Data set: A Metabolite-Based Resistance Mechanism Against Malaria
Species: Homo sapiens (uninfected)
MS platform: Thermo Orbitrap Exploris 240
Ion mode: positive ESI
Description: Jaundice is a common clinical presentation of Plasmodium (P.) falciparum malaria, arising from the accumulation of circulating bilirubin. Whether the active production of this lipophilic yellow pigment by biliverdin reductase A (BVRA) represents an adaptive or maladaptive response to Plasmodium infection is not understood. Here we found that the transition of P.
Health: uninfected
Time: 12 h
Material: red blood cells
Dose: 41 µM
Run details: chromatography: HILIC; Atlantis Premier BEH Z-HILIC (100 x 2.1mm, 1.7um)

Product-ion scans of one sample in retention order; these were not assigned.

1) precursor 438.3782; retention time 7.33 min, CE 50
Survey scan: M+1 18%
mz,intensity
55.9552,81
62.9274,82
96.6835,67
141.3479,97
221.7277,87
253.5858,100
393.8228,82

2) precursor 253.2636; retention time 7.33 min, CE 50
mz,intensity
52.0393,24
81.9870,26
95.0118,25
121.0426,31
253.2636,100

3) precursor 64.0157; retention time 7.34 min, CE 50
mz,intensity
40.1254,87
55.1403,100

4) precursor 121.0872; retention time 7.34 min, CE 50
mz,intensity
53.7663,4
54.1409,4
74.0785,100
121.0875,29

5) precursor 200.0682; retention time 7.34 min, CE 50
mz,intensity
296.3558,95
316.6560,94
1869.4679,100

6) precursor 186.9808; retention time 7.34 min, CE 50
mz,intensity
43.8085,52
46.9952,46
78.0651,55
110.4767,57
119.9749,100
122.3248,48
173.3147,50

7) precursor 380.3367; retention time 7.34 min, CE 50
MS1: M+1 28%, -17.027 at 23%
mz,intensity
69.3322,79
92.2092,88
128.1727,100
254.3071,86

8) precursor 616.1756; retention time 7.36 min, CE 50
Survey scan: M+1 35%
mz,intensity
242.9338,12
261.8885,14
301.7509,12
497.1444,44
498.1500,93
557.1631,71
606.0909,13
616.1735,100

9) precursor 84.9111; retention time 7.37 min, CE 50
mz,intensity
84.9112,100

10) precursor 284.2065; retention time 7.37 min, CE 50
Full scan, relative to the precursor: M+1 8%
mz,intensity
56.8876,100
59.7841,86
119.4390,88
128.6220,100
152.0248,91

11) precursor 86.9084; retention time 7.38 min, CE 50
mz,intensity
75.0645,1
86.9085,100

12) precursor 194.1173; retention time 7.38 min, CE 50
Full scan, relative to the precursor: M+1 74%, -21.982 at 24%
mz,intensity
58.0650,35
107.0492,28
135.0439,100
194.1171,68

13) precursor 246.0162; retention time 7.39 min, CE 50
mz,intensity
84.9111,100
121.9506,11
138.4862,11
144.5441,12
147.6918,10
154.5464,10
162.2341,11

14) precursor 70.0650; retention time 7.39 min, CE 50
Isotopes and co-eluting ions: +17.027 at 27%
mz,intensity
57.4625,12
70.0651,100

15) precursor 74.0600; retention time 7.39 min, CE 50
mz,intensity
46.0651,100
74.0604,7

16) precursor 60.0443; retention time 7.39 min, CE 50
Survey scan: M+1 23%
mz,intensity
42.0337,3
43.0178,40
60.0443,100

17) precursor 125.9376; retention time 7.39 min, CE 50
mz,intensity
42.6032,31
44.6653,31
84.9114,100
97.8233,38
108.0444,62
124.2004,34

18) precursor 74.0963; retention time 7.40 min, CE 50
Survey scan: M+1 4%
mz,intensity
46.0651,11
74.0964,100

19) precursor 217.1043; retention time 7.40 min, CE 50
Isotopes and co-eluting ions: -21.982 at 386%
mz,intensity
49.9223,46
60.2176,48
66.2541,59
75.3812,54
94.5636,49
217.1059,100

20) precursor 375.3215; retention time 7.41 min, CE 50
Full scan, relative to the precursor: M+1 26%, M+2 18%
mz,intensity
51.5823,78
55.0391,83
80.2417,84
101.4998,91
107.4661,72
142.5164,100
260.3568,72
333.6534,76
367.9652,92

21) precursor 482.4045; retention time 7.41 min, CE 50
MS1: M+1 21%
mz,intensity
89.0598,100
94.0771,50
95.0819,40
95.0935,48
133.0860,43
398.3251,39

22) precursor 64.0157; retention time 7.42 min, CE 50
mz,intensity
55.2028,100

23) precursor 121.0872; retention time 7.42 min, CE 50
mz,intensity
43.1549,7
53.1165,7
56.4387,7
68.6561,6
70.8032,6
71.1502,7
74.0785,100
100.6346,9
121.0874,34

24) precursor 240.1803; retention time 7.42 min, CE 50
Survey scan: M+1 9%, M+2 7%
mz,intensity
54.4721,87
82.6132,100
100.4930,80

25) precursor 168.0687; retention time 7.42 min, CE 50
mz,intensity
66.0744,41
66.8860,46
78.0834,38
168.0690,100

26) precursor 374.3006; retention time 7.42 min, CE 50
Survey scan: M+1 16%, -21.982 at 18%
mz,intensity
52.3981,82
67.8762,94
77.2990,100
78.6924,73
91.2492,84
125.5593,92
144.0075,93
289.9171,95

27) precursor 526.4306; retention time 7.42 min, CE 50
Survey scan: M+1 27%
mz,intensity
63.9396,75
64.6772,83
133.0856,91
422.0690,100

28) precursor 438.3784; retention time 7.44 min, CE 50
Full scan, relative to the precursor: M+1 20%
mz,intensity
51.5135,76
54.5238,84
69.1820,82
79.1827,100
97.7550,82
98.1021,86

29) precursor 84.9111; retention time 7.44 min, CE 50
mz,intensity
84.9112,100

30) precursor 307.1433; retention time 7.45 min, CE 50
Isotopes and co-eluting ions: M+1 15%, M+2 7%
mz,intensity
88.5996,90
109.1582,85
110.0344,100
132.6395,98
224.3566,91
280.7540,84

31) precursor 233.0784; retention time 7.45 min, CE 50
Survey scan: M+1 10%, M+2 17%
mz,intensity
86.8125,100
94.1751,86
100.7611,85
163.6849,92
178.7066,93

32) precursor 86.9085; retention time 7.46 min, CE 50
mz,intensity
70.0650,1
82.1035,1
86.9085,100

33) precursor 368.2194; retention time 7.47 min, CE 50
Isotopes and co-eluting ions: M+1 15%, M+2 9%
mz,intensity
68.5020,100
81.0292,92
284.9290,94

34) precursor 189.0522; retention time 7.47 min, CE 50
mz,intensity
43.0334,80
43.9061,81
53.9333,86
54.0318,100

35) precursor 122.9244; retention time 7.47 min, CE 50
mz,intensity
76.0942,100
80.0495,38

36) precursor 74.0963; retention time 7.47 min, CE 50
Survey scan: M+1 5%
mz,intensity
46.0651,11
74.0964,100

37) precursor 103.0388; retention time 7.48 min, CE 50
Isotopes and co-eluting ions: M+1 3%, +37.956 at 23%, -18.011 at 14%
mz,intensity
43.0178,100
47.3486,69
86.0957,92
91.7758,73

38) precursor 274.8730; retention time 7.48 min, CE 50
mz,intensity
53.0472,29
62.7134,31
66.8888,29
107.3231,29
122.9249,100
190.3840,33
193.6210,31

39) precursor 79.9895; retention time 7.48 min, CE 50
mz,intensity
42.5267,100

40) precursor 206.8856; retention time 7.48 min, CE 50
mz,intensity
49.5290,25
94.7384,28
122.9249,100

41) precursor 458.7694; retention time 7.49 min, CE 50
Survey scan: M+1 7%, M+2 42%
mz,intensity
97.7264,11
104.3166,11
121.6691,10
122.9243,100
159.1168,10
376.8861,12

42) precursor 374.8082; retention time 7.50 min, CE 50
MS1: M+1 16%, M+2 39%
mz,intensity
93.4868,50
93.8186,50
94.3415,62
122.9248,100
268.1679,47
277.4695,50

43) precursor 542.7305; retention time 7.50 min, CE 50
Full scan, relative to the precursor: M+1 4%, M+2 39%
mz,intensity
63.6860,6
69.0331,6
92.3174,6
100.5402,6
122.9246,100
161.2138,7
206.8860,34

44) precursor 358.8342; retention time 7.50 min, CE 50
mz,intensity
55.5333,84
57.1685,91
91.6881,97
99.6912,89
112.5914,85
116.8989,94
302.9725,100
329.7969,100

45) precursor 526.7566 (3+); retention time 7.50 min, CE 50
mz,intensity
178.4117,93
219.8940,98
289.7399,100
370.0235,92

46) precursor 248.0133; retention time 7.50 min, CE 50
mz,intensity
58.3165,16
64.4631,18
66.1438,15
70.3089,16
82.3049,19
86.9084,100
116.6063,18
184.2390,17

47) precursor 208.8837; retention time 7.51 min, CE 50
mz,intensity
104.9705,100
105.2947,86
117.4254,82

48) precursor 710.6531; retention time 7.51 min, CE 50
mz,intensity
76.4459,11
122.9244,100
126.2257,11
206.8857,55
220.3776,14

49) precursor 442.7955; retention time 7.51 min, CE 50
mz,intensity
65.0466,90
122.9249,92
131.9316,94
203.0816,100

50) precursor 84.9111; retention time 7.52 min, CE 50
mz,intensity
54.0333,1
63.7784,1
84.9112,100

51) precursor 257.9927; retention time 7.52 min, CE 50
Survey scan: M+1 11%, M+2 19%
mz,intensity
57.5008,79
57.6975,75
94.6731,85
105.7045,100

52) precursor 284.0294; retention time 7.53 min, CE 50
mz,intensity
77.3203,55
180.1027,60
198.7877,61
228.4273,100

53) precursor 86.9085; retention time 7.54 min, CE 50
mz,intensity
44.1103,4
51.5570,3
53.2646,3
60.3796,4
61.8170,3
78.1390,4
84.3403,4
86.9085,100

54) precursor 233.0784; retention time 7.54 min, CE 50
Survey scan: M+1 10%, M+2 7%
mz,intensity
82.6148,87
116.8491,100
131.4893,81

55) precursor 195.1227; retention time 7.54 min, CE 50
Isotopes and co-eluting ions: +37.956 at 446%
mz,intensity
45.0334,100
80.1819,66
105.1678,64
178.9478,70

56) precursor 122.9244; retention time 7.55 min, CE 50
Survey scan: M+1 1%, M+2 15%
mz,intensity
76.0941,84
80.0497,35
94.0016,23
94.9293,28
115.8944,26
122.9250,100

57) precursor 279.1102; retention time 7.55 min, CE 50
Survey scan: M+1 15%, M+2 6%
mz,intensity
58.6860,40
65.7920,53
69.3143,48
79.5029,41
107.6740,48
108.0200,53
214.3305,40
216.0197,43
274.4640,46
279.1121,100

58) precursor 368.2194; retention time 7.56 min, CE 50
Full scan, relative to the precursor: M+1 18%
mz,intensity
91.1249,94
96.9135,94
180.2963,95
205.1802,100
220.6039,85
261.6384,91

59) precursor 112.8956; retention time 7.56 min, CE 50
mz,intensity
44.0495,24
56.0494,15
70.0651,78
96.0810,100
112.8959,27

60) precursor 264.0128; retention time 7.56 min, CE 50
mz,intensity
58.1217,94
59.4140,91
87.6435,93
112.9532,96
115.7363,86
134.7824,93
141.9718,86
166.0054,100

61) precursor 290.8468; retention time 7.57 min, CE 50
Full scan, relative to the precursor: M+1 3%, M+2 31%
mz,intensity
122.9245,100

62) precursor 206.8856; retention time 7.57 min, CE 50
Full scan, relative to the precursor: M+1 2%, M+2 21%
mz,intensity
122.9244,100

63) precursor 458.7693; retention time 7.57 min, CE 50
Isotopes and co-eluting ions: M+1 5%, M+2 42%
mz,intensity
122.9244,100
206.8866,18

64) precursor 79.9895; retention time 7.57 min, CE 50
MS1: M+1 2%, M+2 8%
mz,intensity
49.1459,93
68.1182,100

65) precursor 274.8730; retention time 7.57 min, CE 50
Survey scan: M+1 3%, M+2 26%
mz,intensity
54.2654,45
55.2635,42
55.3340,41
73.4149,35
76.5871,34
78.1280,35
84.7808,39
122.9249,100
263.5925,37
271.9289,38

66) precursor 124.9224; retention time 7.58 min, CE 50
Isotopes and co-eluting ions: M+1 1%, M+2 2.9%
mz,intensity
40.9612,100

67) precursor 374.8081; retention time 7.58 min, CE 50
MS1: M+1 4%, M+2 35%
mz,intensity
54.4022,11
75.6160,9
121.7703,10
122.9246,100
295.7578,8

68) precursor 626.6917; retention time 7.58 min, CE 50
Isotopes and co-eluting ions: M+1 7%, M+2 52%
mz,intensity
122.9244,100
206.8857,48
290.7129,5
290.8496,7

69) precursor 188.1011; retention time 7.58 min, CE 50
mz,intensity
92.0393,25
97.0748,59
125.0692,58
129.0644,55
142.0962,100
171.0744,37

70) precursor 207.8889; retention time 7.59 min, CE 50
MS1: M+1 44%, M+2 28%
mz,intensity
61.0571,94
78.5101,80
80.0007,81
82.7887,100
116.8225,87
125.2777,92
139.8213,90

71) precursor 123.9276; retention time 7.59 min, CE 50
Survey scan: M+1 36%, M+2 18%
mz,intensity
41.4543,100
103.1844,91
118.6008,88

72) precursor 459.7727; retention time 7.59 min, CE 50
mz,intensity
82.0574,31
122.9249,100
143.1691,26
215.0630,29
283.2768,32

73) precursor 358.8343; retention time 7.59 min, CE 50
mz,intensity
53.9138,92
59.0325,88
152.1263,100
198.0117,81
220.9500,95

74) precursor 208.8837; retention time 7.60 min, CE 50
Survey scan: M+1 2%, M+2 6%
mz,intensity
47.9852,10
70.6307,10
79.3933,8
122.9249,44
124.9222,100
144.4374,10
186.7290,10
